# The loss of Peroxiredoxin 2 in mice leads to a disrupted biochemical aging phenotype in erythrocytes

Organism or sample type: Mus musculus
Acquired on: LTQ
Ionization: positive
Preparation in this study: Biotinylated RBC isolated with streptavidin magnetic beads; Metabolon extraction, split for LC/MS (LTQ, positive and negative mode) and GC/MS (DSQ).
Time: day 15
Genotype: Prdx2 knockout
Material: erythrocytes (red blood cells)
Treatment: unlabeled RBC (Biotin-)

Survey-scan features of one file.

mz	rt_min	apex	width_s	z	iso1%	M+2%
605.8	4.86	1.4e5	2	-	-	-
841.8	4.86	8.4e4	4	-	-	-
596.9	4.86	7.8e4	3	-	-	-
686.4	4.86	7.7e4	2	-	-	-
863.6	4.86	7.3e4	2	-	-	-
703.7	4.87	1.6e5	2	1	63	-
618.3	4.87	1.4e5	2	-	-	-
725.7	4.87	1.4e5	2	-	-	-
718.6	4.87	1.2e5	2	-	-	-
887.3	4.87	1.1e5	2	-	-	-
712.2	4.87	9.7e4	3	-	-	-
625.4	4.87	9.5e4	1	-	-	-
733.0	4.87	8.6e4	3	-	-	-
884.9	4.87	8.4e4	5	-	-	-
984.9	4.87	8.4e4	7	-	-	-
850.2	4.88	1.2e5	5	-	-	-
288.3	4.88	9.0e4	2	-	-	-
910.6	4.88	7.2e4	1	-	-	-
777.7	4.88	1.7e5	5	-	-	-
890.1	4.88	1.3e5	5	-	-	-
186.2	4.88	7.3e4	2	-	-	-
820.0	4.90	1.2e5	10	-	-	-
822.1	4.90	7.8e4	5	-	-	-
984.1	4.90	7.5e4	4	-	-	-
677.9	4.90	8.7e4	2	-	-	-
225.2	4.91	1.2e5	2	1	25	-
940.0	4.91	8.8e4	2	-	-	-
971.6	4.92	1.1e5	2	-	-	-
218.0	4.92	8.3e4	2	-	-	-
288.3	4.93	1.7e5	2	1	22	-
498.3	4.93	7.6e4	3	1	22	-
542.3	4.94	9.0e4	2	1	29	-
956.3	4.94	8.7e4	3	-	-	-
963.5	4.95	1.9e5	13	1	59	15
377.3	4.95	1.1e5	2	1	29	14
768.4	4.95	8.0e4	3	-	-	-
897.7	4.96	7.2e4	3	-	-	-
777.4	4.96	2.8e5	13	-	-	-
971.1	4.96	2.0e5	10	-	-	-
728.8	4.97	7.2e4	7	-	-	-
771.2	4.99	3.8e5	14	-	-	-
768.0	4.99	9.6e4	6	-	-	-
972.0	4.99	7.9e4	15	-	-	-
776.9	5.00	2.4e5	3	-	-	-
332.3	5.03	1.1e5	2	-	-	-
248.0	5.03	2.2e5	2	1	15	-
231.1	5.03	8.7e4	2	-	-	-
253.2	5.03	7.5e4	2	-	-	-
292.0	5.04	2.2e5	2	1	20	-
297.2	5.04	8.9e4	2	-	-	-
232.1	5.06	3.3e5	2	1	19	-
263.9	5.06	1.9e5	2	1	22	7
269.2	5.06	1.4e5	2	-	-	-
215.2	5.06	1.1e5	2	-	-	-
199.0	5.08	1.8e5	13	-	-	-
254.1	5.08	1.0e5	2	-	-	-
412.1	5.08	7.3e4	4	-	-	-
432.0	5.09	2.3e6	1	1	24	5
851.0	5.09	8.9e4	2	1	74	-
437.2	5.10	4.8e5	2	1	24	5
431.3	5.10	2.4e5	2	-	-	-
474.0	5.10	1.6e5	2	1	22	10
854.6	5.10	7.6e4	2	-	-	-
234.1	5.10	1.0e5	5	-	-	-
217.1	5.10	8.5e4	5	-	-	-
853.8	5.10	7.6e4	3	-	-	-
239.2	5.10	7.6e4	4	-	-	-
251.0	5.12	1.3e5	2	-	-	-
417.3	5.12	8.6e4	4	-	-	-
358.4	5.12	7.5e4	1	-	-	-
435.7	5.12	7.3e4	7	-	-	-
777.1	5.13	1.4e5	4	-	-	-
262.0	5.14	2.6e6	2	1	14	2
245.0	5.14	8.0e5	1	-	-	-
267.2	5.14	6.3e5	2	1	15	-
510.9	5.14	1.6e5	1	-	-	-
435.1	5.14	7.6e4	2	-	-	-
362.1	5.15	1.2e5	3	1	36	19
216.1	5.15	1.1e5	3	-	-	-
367.3	5.15	9.6e4	2	-	-	-
387.2	5.15	8.6e4	2	1	30	-
420.1	5.15	8.2e4	8	-	-	-
277.9	5.16	2.3e6	2	1	17	3
283.2	5.16	9.0e5	2	1	17	-
228.3	5.16	2.1e5	2	-	-	-
542.3	5.16	7.6e4	2	-	-	-
700.8	5.16	7.4e4	1	1	38	-
246.0	5.17	3.3e6	2	1	15	2
229.1	5.17	9.0e5	2	1	17	-
277.2	5.17	5.1e5	1	-	-	-
251.2	5.17	2.3e5	2	1	25	-
418.4	5.17	7.5e4	4	-	-	-
398.2	5.17	8.2e4	2	-	-	-
354.2	5.18	1.5e7	2	1	18	3
359.3	5.18	4.2e6	2	1	18	3
336.9	5.18	6.9e5	2	1	19	5
389.3	5.19	1.1e5	4	-	-	-
384.2	5.19	2.2e5	2	1	29	-
383.5	5.19	7.7e4	3	-	-	-
324.3	5.20	1.6e7	2	1	26	3
